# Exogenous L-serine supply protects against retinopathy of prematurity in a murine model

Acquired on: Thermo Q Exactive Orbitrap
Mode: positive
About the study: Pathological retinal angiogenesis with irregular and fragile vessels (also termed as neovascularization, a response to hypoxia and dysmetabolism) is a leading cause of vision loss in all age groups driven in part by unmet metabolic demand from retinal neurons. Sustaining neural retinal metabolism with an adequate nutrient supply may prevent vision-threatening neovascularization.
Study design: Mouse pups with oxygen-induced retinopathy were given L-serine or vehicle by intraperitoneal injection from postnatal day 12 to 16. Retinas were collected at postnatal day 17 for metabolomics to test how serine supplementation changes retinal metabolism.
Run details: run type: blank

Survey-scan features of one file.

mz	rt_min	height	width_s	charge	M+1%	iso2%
157.108	22.68	9.3e3	32	-	-	-
112.087	22.68	7.8e3	97	-	-	-
324.920	22.68	7.5e3	81	-	-	-
88.436	22.68	6.0e3	79	-	-	-
75.056	22.68	5.9e3	47	-	-	-
223.082	22.70	1.3e4	18	-	-	-
177.125	22.70	7.8e3	30	-	-	-
175.161	22.72	4.8e4	5	-	-	-
252.996	22.72	6.5e3	29	-	-	-
219.082	22.72	5.6e3	16	-	-	-
316.858	22.75	8.7e3	109	-	-	-
98.060	22.75	7.1e3	46	-	-	-
185.172	22.77	4.6e4	16	-	-	-
189.134	22.77	3.0e4	23	-	-	-
136.102	22.77	9.9e3	27	-	-	-
186.943	22.77	9.7e3	79	-	-	-
81.070	22.77	7.9e3	49	-	-	-
94.065	22.77	7.5e3	129	-	-	-
93.041	22.77	6.5e3	12	-	-	-
194.876	22.77	6.3e3	22	-	-	-
280.928	22.79	8.1e3	87	-	-	-
152.081	22.79	6.6e3	153	-	-	-
97.040	22.79	6.1e3	33	-	-	-
380.857	22.79	5.7e3	18	-	-	-
178.902	22.81	2.5e4	84	-	-	-
150.055	22.81	5.7e3	25	-	-	-
195.087	22.81	5.6e3	8	-	-	-
98.995	22.84	6.8e3	26	-	-	-
267.108	22.84	5.9e3	105	-	-	-
264.954	22.88	1.3e4	120	-	-	-
202.933	22.88	1.1e4	32	-	-	-
234.910	22.88	1.0e4	105	-	-	-
258.946	22.91	8.5e3	112	-	-	-
125.090	22.91	5.8e3	26	-	-	-
185.173	22.95	1.7e4	17	-	-	-
294.876	22.95	1.1e4	97	-	-	-
247.021	22.97	7.5e3	37	-	-	-
164.995	22.97	7.0e3	117	-	-	-
256.972	22.97	6.5e3	37	-	-	-
313.284	23.00	7.0e3	15	-	-	-
